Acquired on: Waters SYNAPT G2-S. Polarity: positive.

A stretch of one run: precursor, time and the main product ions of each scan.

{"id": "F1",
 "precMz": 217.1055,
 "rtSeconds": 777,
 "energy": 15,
 "data": [[115.051, 3042], [117.045, 9613], [131.061, 3776], [143.071, 5151], [144.092, 5493], [145.075, 2575], [147.091, 3261], [148.107, 3606], [161.111, 4462], [165.071, 2575], [175.100, 2917], [176.875, 3947], [188.147, 4121], [192.092, 3776], [196.888, 2575], [200.145, 5151], [202.931, 2746], [217.108, 9999]]}

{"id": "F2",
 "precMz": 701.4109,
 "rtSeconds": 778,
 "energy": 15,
 "data": [[139.915, 842], [150.975, 1428], [200.868, 1245], [209.970, 842], [226.952, 3296], [287.087, 1135], [374.763, 1099], [466.726, 1062], [474.315, 1282], [476.329, 1391], [480.815, 842], [500.264, 1208], [525.820, 1062], [549.444, 952], [572.457, 1245], [582.420, 879], [612.577, 952], [613.684, 989], [619.394, 1428], [661.905, 1025], [677.260, 1391], [701.409, 9999]]}

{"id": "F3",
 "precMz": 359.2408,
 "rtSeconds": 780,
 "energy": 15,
 "data": [[107.032, 435], [118.135, 459], [138.950, 516], [139.917, 475], [142.027, 489], [170.924, 435], [179.861, 475], [183.107, 543], [197.837, 1074], [260.106, 557], [266.797, 435], [306.251, 774], [306.335, 747], [309.999, 543], [313.202, 462], [316.117, 503], [330.055, 612], [339.327, 734], [345.902, 815], [346.999, 435], [350.167, 462], [359.242, 9999]]}

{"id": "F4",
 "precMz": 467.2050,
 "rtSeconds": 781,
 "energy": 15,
 "data": [[129.092, 3286], [170.939, 2986], [198.970, 3286], [200.963, 4628], [213.183, 5224], [231.768, 3134], [240.232, 3435], [242.951, 7314], [263.858, 2837], [311.090, 3584], [312.101, 2986], [355.079, 4480], [362.906, 8061], [399.178, 4480], [424.712, 3733], [440.379, 2837], [442.064, 7016], [448.401, 3584], [464.413, 4926], [465.227, 4480], [467.199, 4047], [467.206, 9999]]}

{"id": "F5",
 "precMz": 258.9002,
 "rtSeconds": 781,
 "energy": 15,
 "data": [[111.066, 3947], [122.924, 6840], [132.105, 5790], [153.070, 3947], [157.870, 5000], [161.069, 4736], [171.934, 5790], [174.116, 7367], [185.119, 9472], [187.111, 7895], [190.137, 6313], [200.090, 3684], [200.105, 9999], [200.144, 4211], [206.042, 3947], [206.132, 3947], [212.107, 3684], [215.156, 6054], [219.125, 8686], [221.125, 4211], [229.084, 6576]]}

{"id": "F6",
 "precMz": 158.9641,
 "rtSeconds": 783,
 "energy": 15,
 "data": [[116.063, 7372], [129.049, 9999], [130.067, 7758], [131.076, 8925], [132.071, 5429], [143.075, 5820]]}

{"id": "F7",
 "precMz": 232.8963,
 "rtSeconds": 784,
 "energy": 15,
 "data": [[107.139, 3112], [115.094, 2380], [131.046, 4087], [134.078, 2820], [137.095, 9999], [149.111, 2539], [173.108, 4126], [174.104, 9521], [176.065, 5556], [177.100, 2380], [178.095, 2856], [183.864, 3808], [187.126, 2856], [189.130, 2221], [191.160, 3491], [193.064, 5556], [193.074, 5078], [219.106, 5556]]}

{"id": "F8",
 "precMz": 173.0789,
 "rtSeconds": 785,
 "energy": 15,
 "data": [[101.103, 3518], [113.083, 3518], [113.964, 9999], [119.938, 5346], [127.056, 5000], [129.059, 3518], [129.070, 4074], [130.854, 4260], [132.078, 4177], [133.030, 3518], [134.068, 3889], [134.074, 3518], [137.074, 8705], [139.876, 5927], [140.179, 3642], [143.898, 4970], [149.901, 4628], [152.970, 5185], [162.958, 6830], [165.178, 4628], [167.102, 7035], [173.080, 6113]]}

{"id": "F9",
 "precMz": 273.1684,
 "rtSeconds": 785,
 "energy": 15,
 "data": [[107.079, 1230], [135.082, 1615], [142.125, 1077], [146.095, 2614], [156.042, 2153], [164.117, 1384], [166.075, 3076], [166.797, 3381], [172.075, 1461], [172.088, 1769], [174.103, 1153], [175.845, 1384], [180.125, 1515], [188.149, 1461], [198.062, 2846], [216.134, 1922], [217.140, 3537], [230.171, 3383], [234.128, 2768], [273.167, 9999]]}

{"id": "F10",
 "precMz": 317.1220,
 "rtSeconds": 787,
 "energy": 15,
 "data": [[103.039, 2832], [163.982, 2125], [165.103, 3967], [182.895, 2832], [184.890, 2408], [186.090, 3681], [198.124, 3225], [224.080, 6371], [250.121, 4245], [272.985, 2267], [278.954, 2690], [303.147, 4392], [317.124, 9999]]}

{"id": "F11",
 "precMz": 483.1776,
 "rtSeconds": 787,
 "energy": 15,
 "data": [[123.943, 4907], [235.033, 7052], [358.891, 5213], [404.331, 9814], [408.092, 5826], [441.298, 4600], [448.397, 4600], [483.176, 9999]]}

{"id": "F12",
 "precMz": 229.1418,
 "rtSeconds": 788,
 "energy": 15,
 "data": [[106.994, 9999], [108.016, 4626], [123.830, 4477], [132.082, 4477], [135.945, 5522], [137.839, 4775], [148.086, 4775], [149.082, 5224], [150.889, 6269], [160.114, 4160], [160.183, 6269], [184.992, 3730], [189.963, 4328], [198.210, 3730], [199.119, 4030], [207.986, 4775], [211.061, 6865], [213.114, 8656], [214.930, 4030], [218.225, 4179], [221.041, 4328], [226.842, 7909]]}

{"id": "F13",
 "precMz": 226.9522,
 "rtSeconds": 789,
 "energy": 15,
 "data": [[105.048, 2759], [116.063, 3757], [124.024, 2507], [128.063, 7148], [132.059, 4013], [134.099, 5644], [135.092, 4013], [148.086, 9999], [148.091, 2871], [166.056, 2634], [171.105, 5141], [181.074, 4389], [184.115, 3386], [185.852, 2383], [189.112, 2634], [197.085, 3762], [202.160, 4514], [210.132, 2383], [213.115, 3750], [213.119, 4177], [217.027, 2883], [221.741, 2383]]}

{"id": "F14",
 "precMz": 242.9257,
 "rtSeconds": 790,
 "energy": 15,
 "data": [[124.083, 3264], [124.088, 7646], [130.064, 9999], [142.041, 1948], [142.065, 3506], [149.107, 2597], [153.080, 2727], [158.145, 2986], [160.089, 2467], [160.873, 2597], [161.093, 3117], [165.114, 3100], [174.124, 3635], [175.112, 3117], [176.861, 1948], [198.102, 3247], [207.945, 5971], [209.083, 1817], [226.135, 1817], [227.113, 2597], [229.224, 2208]]}

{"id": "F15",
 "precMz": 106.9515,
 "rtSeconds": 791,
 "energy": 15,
 "data": [[105.535, 9999], [107.065, 8886]]}

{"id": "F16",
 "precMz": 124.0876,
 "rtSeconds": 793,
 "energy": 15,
 "data": [[100.090, 4235], [101.128, 2353], [105.046, 4941], [106.088, 1765], [108.060, 2812], [109.002, 1744], [109.021, 4941], [112.137, 2912], [115.903, 2798], [118.958, 3176], [119.048, 1765], [124.086, 9999]]}

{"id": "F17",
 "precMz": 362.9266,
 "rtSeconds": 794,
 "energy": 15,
 "data": [[107.061, 4130], [116.050, 4565], [128.063, 4921], [156.137, 4130], [158.965, 4348], [180.165, 3696], [203.204, 4130], [224.073, 7172], [236.118, 3913], [277.133, 5000], [294.931, 5000], [296.332, 3913], [307.110, 5000], [307.316, 6957], [311.664, 7392], [318.949, 5000], [324.673, 3044], [333.334, 3261], [341.332, 3044], [345.158, 8041], [346.205, 9999], [360.821, 3696]]}

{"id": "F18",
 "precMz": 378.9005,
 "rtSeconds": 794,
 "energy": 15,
 "data": [[106.952, 6103], [149.081, 6440], [151.002, 5082], [172.089, 5082], [183.037, 2512], [189.794, 3559], [220.097, 3220], [228.150, 4914], [243.061, 3899], [254.872, 7455], [266.237, 3728], [279.149, 3051], [293.172, 7289], [295.147, 4238], [351.192, 5424], [361.328, 5253], [368.143, 9999]]}

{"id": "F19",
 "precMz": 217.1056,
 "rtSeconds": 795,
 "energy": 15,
 "data": [[104.050, 3703], [121.074, 2593], [130.052, 6850], [136.087, 4004], [137.106, 6850], [147.106, 9999], [158.093, 5927], [161.058, 4213], [161.103, 5185], [162.088, 3332], [163.031, 4628], [164.107, 3889], [174.091, 3147], [177.047, 4074], [177.126, 5185], [187.101, 2964], [189.050, 7592], [198.105, 6664], [201.087, 3703], [203.146, 4814], [217.105, 7861]]}

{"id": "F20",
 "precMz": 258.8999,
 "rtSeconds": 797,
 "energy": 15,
 "data": [[111.094, 5556], [122.924, 6113], [133.075, 5458], [172.114, 9999], [173.109, 4443], [173.226, 8056], [175.086, 5556], [177.117, 9442], [178.096, 5556], [187.852, 3889], [189.090, 7778], [193.122, 7778], [196.112, 4167], [199.848, 4443], [210.926, 4167], [213.140, 6664], [217.938, 3889], [224.142, 8056], [244.202, 4167], [251.152, 4443]]}

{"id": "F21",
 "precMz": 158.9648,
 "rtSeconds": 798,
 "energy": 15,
 "data": [[116.065, 6783], [143.075, 5000], [147.079, 6425], [157.086, 9999]]}

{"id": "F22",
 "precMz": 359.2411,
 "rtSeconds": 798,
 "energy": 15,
 "data": [[151.002, 324], [152.070, 392], [179.091, 455], [189.074, 235], [215.140, 565], [236.782, 408], [237.112, 298], [254.127, 267], [280.125, 267], [294.158, 392], [298.171, 580], [313.185, 235], [342.130, 361], [346.151, 267], [347.252, 298], [359.242, 9999]]}

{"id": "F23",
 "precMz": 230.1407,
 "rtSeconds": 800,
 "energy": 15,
 "data": [[112.153, 2058], [121.104, 1858], [121.158, 1706], [124.089, 4016], [131.142, 1758], [134.954, 2108], [145.075, 2761], [148.082, 1787], [148.091, 9999], [151.918, 1858], [154.945, 2159], [158.984, 2359], [167.987, 1808], [174.173, 2259], [189.113, 2812], [189.156, 3012], [190.230, 2259], [191.090, 1858], [192.247, 2409], [203.213, 1958], [209.024, 2108], [230.138, 6777]]}

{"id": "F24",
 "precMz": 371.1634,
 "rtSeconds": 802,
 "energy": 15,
 "data": [[102.024, 459], [124.087, 9999], [125.092, 1191], [148.088, 856], [152.083, 459], [178.977, 422], [189.113, 434], [193.108, 434], [219.079, 459], [256.113, 521], [269.140, 422], [332.113, 410], [371.160, 1550]]}

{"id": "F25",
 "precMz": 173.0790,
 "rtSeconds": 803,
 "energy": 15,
 "data": [[100.111, 2169], [108.056, 5663], [115.053, 2529], [128.147, 2169], [132.930, 2048], [132.956, 1806], [133.934, 9999], [135.925, 4819], [143.076, 1791], [144.011, 3252], [144.078, 2289], [145.077, 3132], [147.030, 1806], [148.077, 2169], [158.099, 5663], [159.109, 3252]]}

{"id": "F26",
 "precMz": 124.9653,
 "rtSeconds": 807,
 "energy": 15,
 "data": [[117.995, 9999]]}

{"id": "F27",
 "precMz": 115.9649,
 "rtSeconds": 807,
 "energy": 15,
 "data": [[104.228, 7895], [108.121, 9999]]}

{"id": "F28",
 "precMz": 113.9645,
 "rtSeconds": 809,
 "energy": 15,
 "data": [[104.961, 8500], [105.944, 9999], [108.042, 7499], [109.052, 9501], [111.002, 7499]]}

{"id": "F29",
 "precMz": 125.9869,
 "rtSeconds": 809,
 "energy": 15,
 "data": [[102.305, 9999], [118.919, 3999]]}

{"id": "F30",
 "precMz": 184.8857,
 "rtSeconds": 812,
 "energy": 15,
 "data": [[101.951, 9999], [101.980, 8334], [105.048, 8612], [142.923, 3889]]}

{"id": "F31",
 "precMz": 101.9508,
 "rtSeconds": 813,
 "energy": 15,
 "data": [[102.322, 9999]]}

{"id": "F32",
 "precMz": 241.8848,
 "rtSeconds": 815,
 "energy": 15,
 "data": [[114.961, 6113], [116.978, 6943], [120.013, 5556], [128.972, 5278], [130.926, 9164], [134.891, 4443], [142.872, 4707], [144.908, 9999], [145.911, 4167], [159.904, 6664], [159.910, 6386], [162.876, 3889], [181.930, 8612], [182.916, 5278], [189.867, 5278], [191.901, 4443], [203.076, 5556], [203.825, 7748], [210.883, 7778]]}

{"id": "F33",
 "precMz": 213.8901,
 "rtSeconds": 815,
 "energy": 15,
 "data": [[100.931, 5722], [101.941, 5722], [104.906, 2451], [123.918, 3596], [130.956, 9999], [130.960, 3286], [131.928, 2451], [132.895, 5556], [132.902, 6537], [133.934, 8827], [134.096, 5053], [145.133, 2942], [155.048, 2289], [177.003, 5395], [195.142, 2614]]}

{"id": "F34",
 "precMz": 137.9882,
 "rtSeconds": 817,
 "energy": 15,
 "data": [[107.846, 3518], [112.086, 9999], [118.925, 6166], [123.093, 3776], [130.080, 5776]]}

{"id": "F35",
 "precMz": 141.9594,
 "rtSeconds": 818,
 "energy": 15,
 "data": [[103.957, 8432], [133.315, 9999]]}

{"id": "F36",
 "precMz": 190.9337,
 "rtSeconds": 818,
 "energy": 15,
 "data": [[107.053, 8534], [108.961, 9999], [111.967, 3415], [113.952, 4301], [133.062, 6342], [134.945, 3659], [135.040, 3659], [150.917, 3659]]}

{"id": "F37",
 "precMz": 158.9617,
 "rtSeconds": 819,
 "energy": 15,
 "data": [[112.042, 7773], [112.111, 6611], [122.652, 9999], [142.063, 7035]]}

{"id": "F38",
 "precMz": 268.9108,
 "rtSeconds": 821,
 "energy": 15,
 "data": [[112.900, 3137], [114.918, 4707], [118.104, 2942], [119.007, 2549], [126.881, 2744], [128.873, 2942], [132.905, 9999], [143.990, 2353], [148.925, 2646], [158.072, 3530], [158.099, 2451], [159.865, 2451], [164.895, 4314], [166.935, 2844], [186.893, 2744], [188.007, 4804], [189.950, 5488], [198.934, 2549], [215.273, 2549], [240.149, 2646], [253.743, 3332], [265.803, 2549]]}

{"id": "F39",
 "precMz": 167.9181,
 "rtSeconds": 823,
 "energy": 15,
 "data": [[108.962, 9999], [112.923, 3332], [112.955, 5112], [113.966, 4665], [125.965, 5092], [130.970, 9330]]}

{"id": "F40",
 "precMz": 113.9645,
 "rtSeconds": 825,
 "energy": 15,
 "data": [[101.255, 9999], [105.597, 7914]]}

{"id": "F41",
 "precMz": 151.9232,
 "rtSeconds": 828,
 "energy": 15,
 "data": [[111.046, 1813], [113.964, 9999], [113.967, 3747], [114.975, 1434], [122.119, 2181], [126.026, 1340], [135.102, 1133], [146.116, 1434], [148.063, 1510], [149.002, 1434]]}

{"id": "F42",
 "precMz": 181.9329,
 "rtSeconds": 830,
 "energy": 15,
 "data": [[100.931, 9999], [113.967, 3261], [118.922, 3044], [118.928, 3637], [123.080, 6957], [138.857, 4130], [144.931, 4782]]}

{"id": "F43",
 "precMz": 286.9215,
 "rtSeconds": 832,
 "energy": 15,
 "data": [[132.903, 1860], [148.922, 1814], [157.899, 2322], [159.859, 1023], [166.934, 4094], [172.862, 3396], [185.889, 1209], [192.870, 1913], [192.909, 1860], [209.873, 9999], [210.871, 1958], [210.877, 2280], [211.874, 1675], [217.855, 1302], [227.882, 1831], [227.888, 4074], [228.909, 1814], [245.895, 1488], [246.804, 1627], [246.896, 2186], [249.872, 1814], [254.865, 1675]]}

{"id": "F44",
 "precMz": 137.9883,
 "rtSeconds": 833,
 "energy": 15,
 "data": [[100.958, 8007], [108.901, 5766], [113.558, 6786], [115.999, 8461], [129.768, 9999]]}

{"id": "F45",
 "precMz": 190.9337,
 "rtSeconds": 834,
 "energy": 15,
 "data": [[115.970, 9999], [124.966, 7353], [131.894, 6469], [133.903, 7572], [152.907, 4707], [153.913, 4118], [174.895, 4707], [186.099, 6469]]}

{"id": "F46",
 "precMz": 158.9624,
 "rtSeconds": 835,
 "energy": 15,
 "data": [[100.958, 9999], [113.309, 5000], [127.053, 3408], [133.982, 4336]]}

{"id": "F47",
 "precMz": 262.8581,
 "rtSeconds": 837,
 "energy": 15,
 "data": [[111.869, 1138], [115.967, 1252], [132.904, 3034], [132.973, 1100], [133.914, 9999], [134.941, 2314], [149.911, 1517], [151.923, 8183], [152.921, 1138], [153.911, 1593], [153.920, 2201], [157.900, 1708], [161.063, 986], [167.920, 1897], [172.878, 1442], [178.940, 1670], [181.838, 1745], [192.934, 1024], [193.913, 1214], [199.853, 1555], [206.831, 1100], [209.158, 1442]]}

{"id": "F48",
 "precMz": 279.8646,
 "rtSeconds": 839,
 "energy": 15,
 "data": [[135.153, 6118], [149.904, 5317], [150.912, 3191], [156.889, 3047], [158.920, 3723], [168.923, 3855], [172.040, 4121], [172.864, 9306], [188.852, 3191], [191.933, 5449], [195.878, 3723], [198.927, 3913], [201.047, 9999], [205.889, 7045], [209.943, 3457], [211.134, 5849], [213.928, 4787], [220.958, 4653], [221.841, 3855], [222.891, 3989], [264.807, 9306], [277.316, 5449]]}

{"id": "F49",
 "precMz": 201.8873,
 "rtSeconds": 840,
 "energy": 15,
 "data": [[114.959, 6923], [144.906, 9999], [162.876, 4357], [164.927, 6923], [173.875, 6410], [176.912, 5639], [186.123, 4614]]}

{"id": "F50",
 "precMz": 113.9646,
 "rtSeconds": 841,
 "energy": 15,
 "data": [[100.630, 4167], [101.763, 9999], [103.118, 4443], [104.751, 4721]]}

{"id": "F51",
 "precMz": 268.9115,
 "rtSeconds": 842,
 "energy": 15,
 "data": [[102.944, 1356], [132.905, 9999], [148.912, 1582], [148.924, 3164], [149.906, 2597], [150.916, 2203], [155.859, 2712], [156.889, 1745], [161.886, 2937], [165.105, 2203], [166.933, 2842], [166.938, 4062], [168.932, 1459], [174.907, 2607], [182.974, 1638], [185.950, 1752], [187.877, 1243], [188.837, 1638], [190.931, 1412], [192.913, 2373], [199.137, 1468], [210.878, 3332]]}

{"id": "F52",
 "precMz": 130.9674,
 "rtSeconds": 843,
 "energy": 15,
 "data": [[124.965, 9999]]}

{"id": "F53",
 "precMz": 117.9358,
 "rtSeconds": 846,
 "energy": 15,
 "data": [[118.085, 9999]]}

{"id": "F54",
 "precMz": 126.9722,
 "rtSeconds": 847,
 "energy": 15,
 "data": [[126.125, 9999]]}

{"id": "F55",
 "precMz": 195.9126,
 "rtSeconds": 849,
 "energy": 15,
 "data": [[113.966, 3332], [120.840, 3789], [125.834, 5454], [131.916, 2273], [145.168, 9999], [161.925, 3484], [170.116, 3481], [181.971, 2878], [188.066, 8334], [190.873, 3029], [192.081, 2121]]}

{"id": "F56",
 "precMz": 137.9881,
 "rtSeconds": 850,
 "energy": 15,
 "data": [[114.971, 9999]]}

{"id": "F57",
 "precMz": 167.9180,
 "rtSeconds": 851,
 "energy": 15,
 "data": [[107.950, 6000], [130.969, 6000], [155.071, 6391], [158.046, 9999]]}

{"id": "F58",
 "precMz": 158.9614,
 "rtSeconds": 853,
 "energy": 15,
 "data": [[126.126, 1457], [131.702, 9999], [136.018, 2524], [136.712, 1846]]}

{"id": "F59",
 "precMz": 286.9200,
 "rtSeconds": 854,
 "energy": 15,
 "data": [[132.904, 766], [148.970, 663], [149.904, 538], [157.897, 745], [166.934, 849], [172.861, 642], [192.868, 558], [192.873, 1285], [194.923, 580], [209.873, 9999], [209.877, 4084], [210.874, 2959], [210.882, 1058], [211.864, 1463], [212.874, 580], [213.887, 787], [227.887, 1553], [228.889, 1118], [229.876, 2768], [245.893, 1035], [246.896, 663], [250.902, 1326]]}

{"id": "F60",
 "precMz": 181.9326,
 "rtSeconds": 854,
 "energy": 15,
 "data": [[100.934, 5497], [100.957, 3889], [115.055, 5771], [118.925, 9442], [139.086, 9999], [170.070, 5000]]}
